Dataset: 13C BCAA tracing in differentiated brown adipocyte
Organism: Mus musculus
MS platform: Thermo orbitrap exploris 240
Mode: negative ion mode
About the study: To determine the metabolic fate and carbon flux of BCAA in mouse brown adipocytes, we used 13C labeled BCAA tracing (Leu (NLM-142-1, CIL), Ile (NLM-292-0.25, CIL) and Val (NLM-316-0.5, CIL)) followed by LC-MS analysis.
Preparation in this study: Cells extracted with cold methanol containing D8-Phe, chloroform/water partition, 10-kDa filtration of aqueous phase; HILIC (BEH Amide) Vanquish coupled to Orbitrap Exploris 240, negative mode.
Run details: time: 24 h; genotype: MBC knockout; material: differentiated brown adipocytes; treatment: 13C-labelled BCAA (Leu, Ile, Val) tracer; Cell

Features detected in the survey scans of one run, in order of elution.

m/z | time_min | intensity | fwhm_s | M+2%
283.1037 | 2.95 | 7.4e5 | 12 | -
282.0094 | 2.95 | 4.5e5 | 10 | -
345.0935 | 2.95 | 2.1e5 | 8 | -
198.0288 | 2.95 | 1.9e5 | 7 | -
122.0725 | 2.95 | 1.5e5 | 2 | -
202.0687 | 2.95 | 1.1e5 | 12 | -
199.0225 | 2.95 | 7.9e4 | 23 | -
172.0858 | 2.95 | 6.7e4 | 11 | -
149.0278 | 2.97 | 2.9e5 | 8 | -
253.0314 | 2.97 | 1.6e5 | 39 | -
251.0775 | 2.97 | 8.7e4 | 8 | -
160.0333 | 2.97 | 7.3e4 | 19 | -
112.0153 | 2.97 | 7.2e4 | 38 | -
97.0295 | 2.97 | 7.0e4 | 17 | -
203.0324 | 2.97 | 6.9e4 | 8 | -
256.9874 | 2.97 | 6.8e4 | 10 | -
258.0833 | 2.98 | 1.8e5 | 11 | -
165.0054 | 2.98 | 1.7e5 | 9 | -
251.0151 | 2.98 | 1.6e5 | 12 | -
279.0348 | 2.98 | 1.6e5 | 9 | -
416.0219 | 2.98 | 7.3e4 | 36 | -
177.0405 | 2.99 | 1.0e6 | 24 | -
241.0930 | 2.99 | 1.8e5 | 10 | -
166.0146 | 2.99 | 1.6e5 | 20 | -
238.0934 | 2.99 | 1.0e5 | 12 | -
235.1817 | 2.99 | 8.7e4 | 25 | -
293.0549 | 3.01 | 3.7e5 | 8 | -
75.0362 | 3.01 | 1.6e5 | 10 | -
295.0518 | 3.01 | 1.2e5 | 8 | -
259.0437 | 3.01 | 1.1e5 | 18 | -
255.1158 | 3.01 | 7.2e4 | 9 | -
257.0781 | 3.02 | 7.6e5 | 8 | -
320.0738 | 3.02 | 6.2e5 | 8 | -
332.1467 | 3.02 | 1.6e5 | 11 | -
173.0819 | 3.02 | 1.5e5 | 14 | -
117.0194 | 3.03 | 8.0e5 | 16 | -
199.0381 | 3.03 | 2.1e5 | 12 | -
143.0714 | 3.03 | 9.9e4 | 14 | -
163.0401 | 3.03 | 9.9e4 | 14 | -
237.0437 | 3.03 | 6.6e4 | 10 | -
